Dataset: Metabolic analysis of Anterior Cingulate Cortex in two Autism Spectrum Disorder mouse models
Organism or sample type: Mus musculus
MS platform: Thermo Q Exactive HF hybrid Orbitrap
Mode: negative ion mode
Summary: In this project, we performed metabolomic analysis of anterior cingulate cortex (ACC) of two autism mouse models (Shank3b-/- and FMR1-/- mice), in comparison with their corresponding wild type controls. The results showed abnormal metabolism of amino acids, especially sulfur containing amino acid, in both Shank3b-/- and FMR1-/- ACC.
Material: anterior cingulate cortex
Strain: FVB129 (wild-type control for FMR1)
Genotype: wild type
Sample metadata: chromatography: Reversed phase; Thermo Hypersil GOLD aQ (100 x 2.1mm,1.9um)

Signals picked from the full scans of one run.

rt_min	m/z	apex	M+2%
12.33	937.8113	1.6e5	-
12.33	804.0294	1.6e5	-
12.33	1202.1920	1.5e5	-
12.33	279.1278	1.5e5	-
12.33	252.9289	1.4e5	-
12.33	1048.4216	1.3e5	-
12.33	1058.6607	1.2e5	-
12.33	1294.8201	1.2e5	-
12.33	1206.1131	1.2e5	-
12.33	988.8626	1.1e5	-
12.33	1124.5740	1.0e5	-
12.33	990.0397	4.5e5	-
12.33	1051.9794	4.1e5	-
12.33	1125.7047	3.0e5	-
12.33	235.0393	3.0e5	-
12.33	882.7227	2.8e5	-
12.33	934.9270	2.7e5	-
12.33	989.9220	2.6e5	-
12.33	931.6521	2.6e5	-
12.33	1051.8539	2.5e5	-
12.33	882.6705	2.4e5	-
12.33	1055.6634	2.3e5	-
12.33	937.9230	2.3e5	-
12.33	841.1340	2.3e5	-
12.33	133.9241	2.3e5	-
12.33	153.0159	2.2e5	-
12.33	938.3101	2.2e5	-
12.33	935.0924	2.2e5	-
12.33	1202.4061	2.1e5	-
12.33	208.9220	2.1e5	-
12.33	1206.4023	1.9e5	-
12.33	1206.4724	1.9e5	-
12.33	882.5123	1.8e5	-
12.33	1295.0508	1.8e5	-
12.33	931.5972	1.7e5	-
12.33	838.2857	1.5e5	-
12.33	1048.3595	1.5e5	-
12.33	844.0278	1.4e5	-
12.33	349.2029	1.3e5	-
12.33	245.0666	1.2e5	-
12.33	193.0307	1.2e5	-
12.33	201.9580	1.1e5	-
12.33	886.3464	1.1e5	-
12.34	885.6657	4.0e5	-
12.34	934.8705	3.9e5	-
12.34	938.0879	3.6e5	-
12.34	885.7187	3.6e5	-
12.34	1051.9172	3.5e5	-
12.34	838.4870	3.4e5	-
12.34	115.8976	3.3e5	-
12.34	934.8144	3.1e5	-
12.34	1125.8396	3.0e5	-
12.34	885.5614	2.9e5	-
12.34	993.3881	2.9e5	-
12.34	882.5659	2.9e5	-
12.34	844.2786	2.8e5	-
12.34	993.0942	2.6e5	-
12.34	888.5565	2.4e5	-
12.34	801.2214	2.4e5	-
12.34	986.4539	2.4e5	-
12.34	838.3870	2.4e5	-
12.34	246.0629	2.2e5	-
12.34	935.2590	2.2e5	-
12.34	247.0592	2.1e5	-
12.34	1055.2260	1.9e5	-
12.34	993.4464	1.9e5	-
12.34	1052.1059	1.9e5	-
12.34	189.0365	1.9e5	-
12.34	841.3828	1.8e5	-
12.34	1052.2916	1.8e5	-
12.34	1058.8454	1.8e5	-
12.34	838.6363	1.8e5	-
12.34	891.7114	1.8e5	-
12.34	762.1694	1.7e5	-
12.34	841.0822	1.7e5	-
12.34	844.2286	1.5e5	-
12.34	1299.5081	1.5e5	-
12.34	932.0949	1.4e5	-
12.34	996.7957	1.4e5	-
12.34	311.0215	1.4e5	-
12.34	220.0359	1.4e5	-
12.34	1048.4850	1.3e5	-
12.34	290.0701	1.3e5	-
12.34	215.0427	9.8e4	-
12.35	1121.9779	2.7e5	-
12.35	989.7441	2.6e5	-
12.35	990.2157	2.5e5	-
12.35	934.7032	2.5e5	-
12.35	1125.9750	2.3e5	-
12.35	1050.7905	2.0e5	-
12.35	931.8194	2.0e5	-
12.35	133.0097	1.9e5	-
12.35	1058.9688	1.9e5	-
12.35	1121.7771	1.8e5	-
12.35	1048.6092	1.8e5	-
12.35	175.9516	1.8e5	-
12.35	1059.0305	1.7e5	-
12.35	232.9758	1.6e5	-
12.35	993.5645	1.6e5	-
12.35	1052.2310	1.3e5	-
12.35	1124.7115	1.3e5	-
12.35	798.6090	1.3e5	-
12.35	996.4422	1.3e5	-
12.35	283.1922	1.2e5	-
12.36	213.1501	4.5e5	-
12.36	1051.6666	2.2e5	-
12.36	885.5078	2.0e5	-
12.36	885.8757	1.9e5	-
12.36	310.2396	1.8e5	-
12.36	188.0402	1.7e5	-
12.37	275.0580	4.5e5	-
12.37	175.0208	4.3e5	-
12.37	986.7501	1.9e5	-
12.37	993.5052	1.8e5	-
12.37	274.0616	1.6e5	-
12.37	937.9775	1.5e5	-
12.37	935.1490	1.5e5	-
12.37	1054.3496	1.4e5	-
12.37	203.0351	1.3e5	-
12.38	169.1238	2.0e5	-
12.38	307.1592	9.7e4	-
12.38	287.2234	3.2e5	-
12.41	241.1814	2.3e5	-
12.41	329.2342	1.9e5	-
12.41	157.9451	1.1e5	-
12.41	277.1814	2.1e5	-
12.42	115.9252	2.4e5	-
12.42	116.9322	1.6e5	-
12.44	245.9547	1.8e5	-
12.44	388.2714	1.1e5	-
12.44	514.2856	1.1e5	-
12.44	285.2078	6.5e5	-
12.44	327.1644	3.3e5	-
12.45	473.2195	4.5e5	-
12.45	219.1395	2.7e5	-
12.46	232.9352	9.8e4	-
12.47	229.9429	9.3e5	-
12.47	466.0915	1.1e5	-
12.48	243.1971	2.6e5	-
12.49	215.1657	4.5e5	-
12.49	359.3005	1.5e5	-
12.50	115.8995	2.7e5	-
12.50	464.3029	1.9e5	-
12.50	211.1345	1.8e5	-
12.50	116.9070	1.6e5	-
12.50	323.1544	1.3e5	-
12.50	339.1643	5.8e5	-
12.51	358.2970	6.4e5	-
12.52	297.2077	1.5e5	-
12.53	323.2235	4.0e5	-
12.53	227.1659	1.7e5	-
12.53	391.2864	1.9e5	-
12.53	115.9160	1.5e5	-
12.53	385.1665	1.0e5	-
12.54	331.2499	2.0e5	-
12.54	314.7854	1.6e5	-
12.54	115.9442	2.8e5	-
12.54	115.8997	2.2e5	-
12.54	285.1268	2.2e5	-
12.54	234.8204	1.2e5	-
12.56	351.2184	5.8e5	-
12.57	370.2605	6.6e5	-
12.57	309.2079	4.1e5	-
12.57	459.1914	1.5e5	-
12.57	1473.0018	1.3e5	-
12.57	1473.2521	2.1e5	-
12.57	373.0456	1.2e5	-
12.58	315.1973	1.1e5	-
12.58	241.1815	2.3e5	-
12.59	277.1450	4.0e5	-
12.59	785.1745	1.2e5	-
12.60	255.1972	2.8e5	-
12.60	115.8994	2.7e5	-
12.60	351.1856	1.1e5	-
12.61	115.9161	1.3e5	-
12.62	268.1924	4.0e5	-
12.62	267.1970	2.5e5	-
12.64	274.8769	2.5e5	-
12.65	386.2556	1.4e5	-
12.66	417.2293	5.0e5	-
12.66	263.1327	3.5e5	-
12.66	390.2407	2.5e5	-
12.66	243.1969	1.2e5	-
12.66	556.2690	1.0e5	-
12.67	311.2236	6.8e5	-
12.67	115.9429	3.0e5	-
12.68	177.0166	2.3e5	-
12.68	613.0488	2.0e5	-
12.68	527.2090	1.9e5	-
12.68	413.1992	1.3e5	-
12.68	137.8923	1.0e5	-
12.68	626.1382	9.6e4	-
12.68	118.3052	5.8e5	-
12.68	130.0176	5.0e5	-
12.68	539.1199	3.2e5	-
12.68	297.1172	3.1e5	-
12.68	513.1234	2.8e5	-
12.68	118.3080	2.3e5	-
12.68	279.1242	2.3e5	-
12.68	583.1272	2.1e5	-
